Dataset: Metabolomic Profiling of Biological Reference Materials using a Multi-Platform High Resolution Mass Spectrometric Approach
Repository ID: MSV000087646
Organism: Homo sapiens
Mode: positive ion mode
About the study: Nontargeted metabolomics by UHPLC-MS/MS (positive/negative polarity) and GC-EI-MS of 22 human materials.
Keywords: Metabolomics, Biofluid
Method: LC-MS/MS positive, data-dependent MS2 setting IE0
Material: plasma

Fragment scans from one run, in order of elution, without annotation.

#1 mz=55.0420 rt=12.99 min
++++ (>60%): m/z 55.042; 53.039
+++ (25-60%): m/z 53.003
+ (<5%): m/z 51.023

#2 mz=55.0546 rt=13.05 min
++++ (>60%): m/z 55.055
+++ (25-60%): m/z 53.039
++ (5-25%): m/z 53.003
+ (<5%): m/z 51.023

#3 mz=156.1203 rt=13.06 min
++++ (>60%): m/z 105.073
+++ (25-60%): m/z 133.104
++ (5-25%): m/z 114.965; 113.964; 77.042
+ (<5%): m/z 156.120; 132.976; 132.959; 123.084; 121.068; 93.036; 92.080; 90.948; 87.062; 81.000; 73.938; 72.937

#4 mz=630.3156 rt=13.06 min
++++ (>60%): m/z 184.073
++ (5-25%): m/z 630.317; 104.107
+ (<5%): m/z 612.305; 86.096

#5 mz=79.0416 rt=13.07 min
++++ (>60%): m/z 79.042
+++ (25-60%): m/z 53.003
++ (5-25%): m/z 55.018; 52.031
+ (<5%): m/z 76.516; 71.013; 64.018; 56.965; 54.010; 53.998; 52.019; 51.023; 50.015

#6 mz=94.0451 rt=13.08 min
++++ (>60%): m/z 71.029
+++ (25-60%): m/z 80.034
++ (5-25%): m/z 92.053; 53.039
+ (<5%): m/z 89.040; 62.024

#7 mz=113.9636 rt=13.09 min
++++ (>60%): m/z 91.057; 72.937
+++ (25-60%): m/z 90.948; 73.047
++ (5-25%): m/z 113.964; 108.958; 80.034; 72.081; 71.029
+ (<5%): m/z 93.037; 86.071; 86.060; 79.021; 68.050

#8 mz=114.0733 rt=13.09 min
++++ (>60%): m/z 91.057; 72.937
+++ (25-60%): m/z 90.948
++ (5-25%): m/z 108.958; 80.034; 73.047; 72.081; 71.029
+ (<5%): m/z 109.068; 86.071; 79.021; 68.050; 55.055

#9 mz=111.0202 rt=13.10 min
++++ (>60%): m/z 97.010; 88.004
++ (5-25%): m/z 106.015; 55.055
+ (<5%): m/z 109.028; 93.070; 91.860; 87.895; 87.004; 83.049; 77.013; 70.065; 69.070

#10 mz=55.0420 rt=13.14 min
++++ (>60%): m/z 55.042
+++ (25-60%): m/z 53.039; 53.003
+ (<5%): m/z 51.023

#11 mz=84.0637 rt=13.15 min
++++ (>60%): m/z 56.050
++ (5-25%): m/z 75.889; 53.003

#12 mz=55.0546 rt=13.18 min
++++ (>60%): m/z 55.055
+++ (25-60%): m/z 53.039
++ (5-25%): m/z 53.003
+ (<5%): m/z 51.023; 50.157

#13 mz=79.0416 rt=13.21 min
++++ (>60%): m/z 79.042
+++ (25-60%): m/z 53.003
++ (5-25%): m/z 55.018; 52.031
+ (<5%): m/z 71.013; 64.018; 54.010; 53.998; 53.039; 52.019; 51.023; 50.015

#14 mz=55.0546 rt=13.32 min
++++ (>60%): m/z 55.055
+++ (25-60%): m/z 53.039
++ (5-25%): m/z 53.003
+ (<5%): m/z 51.023

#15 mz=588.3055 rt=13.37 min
++++ (>60%): m/z 184.073
+++ (25-60%): m/z 104.107
++ (5-25%): m/z 588.306
+ (<5%): m/z 570.295; 86.096

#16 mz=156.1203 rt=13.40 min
++++ (>60%): m/z 105.073
+++ (25-60%): m/z 133.104
++ (5-25%): m/z 132.977; 131.974; 114.966; 113.964; 93.037; 90.948; 77.042; 72.937
+ (<5%): m/z 123.084; 121.068; 115.093; 91.948; 87.062; 73.938

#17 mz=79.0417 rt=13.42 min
++++ (>60%): m/z 79.042
+++ (25-60%): m/z 53.003
++ (5-25%): m/z 55.018; 52.031
+ (<5%): m/z 71.013; 64.018; 54.010; 53.998; 52.018; 51.023; 50.015

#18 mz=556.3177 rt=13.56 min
++++ (>60%): m/z 556.316
+++ (25-60%): m/z 520.340; 184.073; 86.095
++ (5-25%): m/z 163.015; 104.106
+ (<5%): m/z 497.244; 476.314; 461.266; 443.257; 337.273; 181.025; 125.000; 71.072

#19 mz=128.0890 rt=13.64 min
++++ (>60%): m/z 105.073; 77.042
+++ (25-60%): m/z 93.037
++ (5-25%): m/z 128.089; 96.995; 82.065; 81.000; 75.026; 62.990; 59.031
+ (<5%): m/z 123.084; 121.068; 100.076; 100.058; 95.052; 87.062; 85.007; 79.021; 61.011

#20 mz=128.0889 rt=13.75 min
++++ (>60%): m/z 105.073; 77.042
+++ (25-60%): m/z 93.037
++ (5-25%): m/z 128.089; 96.995; 81.000; 62.990; 59.031
+ (<5%): m/z 123.084; 121.068; 100.057; 95.052; 87.062; 85.007; 82.065; 79.021; 78.984; 75.026; 61.011

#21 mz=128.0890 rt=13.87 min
++++ (>60%): m/z 105.073; 77.042
+++ (25-60%): m/z 93.037
++ (5-25%): m/z 128.089; 96.995; 81.000; 79.021; 75.026; 62.990; 59.031
+ (<5%): m/z 123.083; 121.068; 100.058; 95.052; 87.062; 82.065; 61.011

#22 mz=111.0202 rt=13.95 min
++++ (>60%): m/z 97.010; 88.004
++ (5-25%): m/z 109.028; 106.015; 70.065
+ (<5%): m/z 87.004; 78.999; 57.935

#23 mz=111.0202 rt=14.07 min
++++ (>60%): m/z 97.010; 88.004
++ (5-25%): m/z 106.015; 87.004; 70.065
+ (<5%): m/z 109.028; 96.009; 84.081; 78.999; 69.070; 68.050

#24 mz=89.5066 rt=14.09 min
++++ (>60%): m/z 87.004
+++ (25-60%): m/z 72.937
++ (5-25%): m/z 74.998; 72.081; 55.935
+ (<5%): m/z 71.929; 64.902; 51.067

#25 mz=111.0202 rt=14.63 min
++++ (>60%): m/z 97.010; 88.004
++ (5-25%): m/z 109.028; 106.015; 69.070
+ (<5%): m/z 102.956; 78.999; 70.065; 55.054

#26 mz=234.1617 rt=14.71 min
++++ (>60%): m/z 234.162
++ (5-25%): m/z 122.037; 100.076; 97.101; 95.085; 83.086; 81.070; 71.086; 69.070; 57.070; 55.055
+ (<5%): m/z 73.899

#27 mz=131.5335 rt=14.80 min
++++ (>60%): m/z 97.010; 88.004
++ (5-25%): m/z 116.972; 115.964; 109.028; 106.015; 86.096
+ (<5%): m/z 121.966; 118.033; 78.999; 62.929

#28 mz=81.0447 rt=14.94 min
++++ (>60%): m/z 54.034
+++ (25-60%): m/z 81.045
++ (5-25%): m/z 79.054; 53.039

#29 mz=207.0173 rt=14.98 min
++++ (>60%): m/z 115.964
+++ (25-60%): m/z 184.002; 133.975
++ (5-25%): m/z 165.991; 156.991
+ (<5%): m/z 158.011; 142.975; 116.972

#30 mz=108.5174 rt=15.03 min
++++ (>60%): m/z 86.006; 82.065
+++ (25-60%): m/z 81.045; 68.050

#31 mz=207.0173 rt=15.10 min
++++ (>60%): m/z 115.964
+++ (25-60%): m/z 184.002; 133.975
++ (5-25%): m/z 165.990; 156.991
+ (<5%): m/z 158.011; 142.975; 116.972

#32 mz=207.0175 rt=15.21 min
++++ (>60%): m/z 115.964
+++ (25-60%): m/z 184.002; 133.975
++ (5-25%): m/z 165.991
+ (<5%): m/z 189.164; 158.011; 156.991; 116.972

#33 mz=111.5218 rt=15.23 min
++++ (>60%): m/z 98.007; 97.010; 89.002; 88.004
++ (5-25%): m/z 109.028; 107.012; 106.015; 70.065
+ (<5%): m/z 95.060; 94.065; 85.076; 84.081; 78.999; 71.060; 69.070; 68.050; 57.935

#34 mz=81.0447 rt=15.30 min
++++ (>60%): m/z 54.034
+++ (25-60%): m/z 81.045
+ (<5%): m/z 79.054

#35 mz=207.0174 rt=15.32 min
++++ (>60%): m/z 115.964
+++ (25-60%): m/z 184.002; 133.975
++ (5-25%): m/z 165.991; 156.990
+ (<5%): m/z 158.011; 142.975; 138.980; 116.972

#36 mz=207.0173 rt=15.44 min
++++ (>60%): m/z 115.964
+++ (25-60%): m/z 184.002; 133.975
++ (5-25%): m/z 165.991; 156.991
+ (<5%): m/z 158.011; 142.975; 138.980; 116.972

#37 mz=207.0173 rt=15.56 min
++++ (>60%): m/z 115.964
+++ (25-60%): m/z 184.002; 133.975
++ (5-25%): m/z 165.991; 156.991
+ (<5%): m/z 158.011; 142.975; 138.980; 116.972

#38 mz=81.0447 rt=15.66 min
++++ (>60%): m/z 54.034
+++ (25-60%): m/z 81.045
+ (<5%): m/z 79.054

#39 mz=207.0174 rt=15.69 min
++++ (>60%): m/z 115.964
+++ (25-60%): m/z 184.002; 133.975
++ (5-25%): m/z 165.991; 156.991
+ (<5%): m/z 158.011; 142.975; 116.972

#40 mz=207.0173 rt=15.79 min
++++ (>60%): m/z 115.964
+++ (25-60%): m/z 184.001; 133.975
++ (5-25%): m/z 165.991; 156.991
+ (<5%): m/z 158.011; 142.975; 116.972

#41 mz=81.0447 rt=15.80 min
++++ (>60%): m/z 54.034
+++ (25-60%): m/z 81.045
++ (5-25%): m/z 79.054

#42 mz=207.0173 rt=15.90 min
++++ (>60%): m/z 115.964
+++ (25-60%): m/z 184.002; 133.975
++ (5-25%): m/z 165.991; 156.991
+ (<5%): m/z 158.011; 142.975; 116.972

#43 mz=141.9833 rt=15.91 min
++++ (>60%): m/z 118.967
++ (5-25%): m/z 59.931
+ (<5%): m/z 141.983; 100.957

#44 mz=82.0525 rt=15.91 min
++++ (>60%): m/z 67.042; 55.037; 54.034
++ (5-25%): m/z 55.055

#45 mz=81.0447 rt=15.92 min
++++ (>60%): m/z 54.034
+++ (25-60%): m/z 81.045
++ (5-25%): m/z 79.054
+ (<5%): m/z 53.039

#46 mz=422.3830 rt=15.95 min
++++ (>60%): m/z 195.122
+++ (25-60%): m/z 184.074; 89.060
++ (5-25%): m/z 133.086

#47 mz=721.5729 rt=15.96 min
++++ (>60%): m/z 721.573
++ (5-25%): m/z 337.234; 184.073
+ (<5%): m/z 461.369; 284.004; 250.886; 185.077; 92.079; 86.096

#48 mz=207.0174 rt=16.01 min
++++ (>60%): m/z 115.964
+++ (25-60%): m/z 184.002; 133.975
++ (5-25%): m/z 165.991; 156.991
+ (<5%): m/z 158.011; 142.975; 116.972

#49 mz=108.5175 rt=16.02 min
++++ (>60%): m/z 82.065; 68.050
+++ (25-60%): m/z 86.006; 81.045; 67.054; 56.013

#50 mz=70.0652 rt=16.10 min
++++ (>60%): m/z 70.065
+ (<5%): m/z 56.787; 55.607; 54.069; 51.248

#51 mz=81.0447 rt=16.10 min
++++ (>60%): m/z 54.034
+++ (25-60%): m/z 81.045
+ (<5%): m/z 79.054

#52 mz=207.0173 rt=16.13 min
++++ (>60%): m/z 115.964
+++ (25-60%): m/z 184.002; 133.975
++ (5-25%): m/z 165.991; 156.991
+ (<5%): m/z 158.011; 138.980; 116.972

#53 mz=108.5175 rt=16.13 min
++++ (>60%): m/z 86.007; 81.045; 68.050; 67.055
+++ (25-60%): m/z 82.117; 82.065

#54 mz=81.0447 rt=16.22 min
++++ (>60%): m/z 54.034
+++ (25-60%): m/z 81.045
++ (5-25%): m/z 79.054; 50.013

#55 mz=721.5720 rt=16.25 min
++++ (>60%): m/z 721.575
+++ (25-60%): m/z 184.073
++ (5-25%): m/z 337.235; 185.077
+ (<5%): m/z 234.151; 197.831; 188.105; 76.061

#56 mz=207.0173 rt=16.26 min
++++ (>60%): m/z 115.964
+++ (25-60%): m/z 184.002; 133.975
++ (5-25%): m/z 165.991; 156.991
+ (<5%): m/z 158.011; 142.975; 116.972

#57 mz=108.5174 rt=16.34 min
++++ (>60%): m/z 86.006; 82.065; 81.045; 68.050
+++ (25-60%): m/z 78.980; 67.055; 67.029

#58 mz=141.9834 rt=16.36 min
++++ (>60%): m/z 118.967
++ (5-25%): m/z 59.931
+ (<5%): m/z 141.983; 100.957

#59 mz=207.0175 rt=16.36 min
++++ (>60%): m/z 115.964
+++ (25-60%): m/z 184.002; 133.975
++ (5-25%): m/z 165.991; 156.991
+ (<5%): m/z 158.012; 142.975; 138.980; 116.972

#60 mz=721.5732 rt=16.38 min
++++ (>60%): m/z 721.573
+++ (25-60%): m/z 184.073
++ (5-25%): m/z 337.235
+ (<5%): m/z 420.955; 348.403; 257.203; 185.077; 163.050; 150.111; 86.096; 51.928
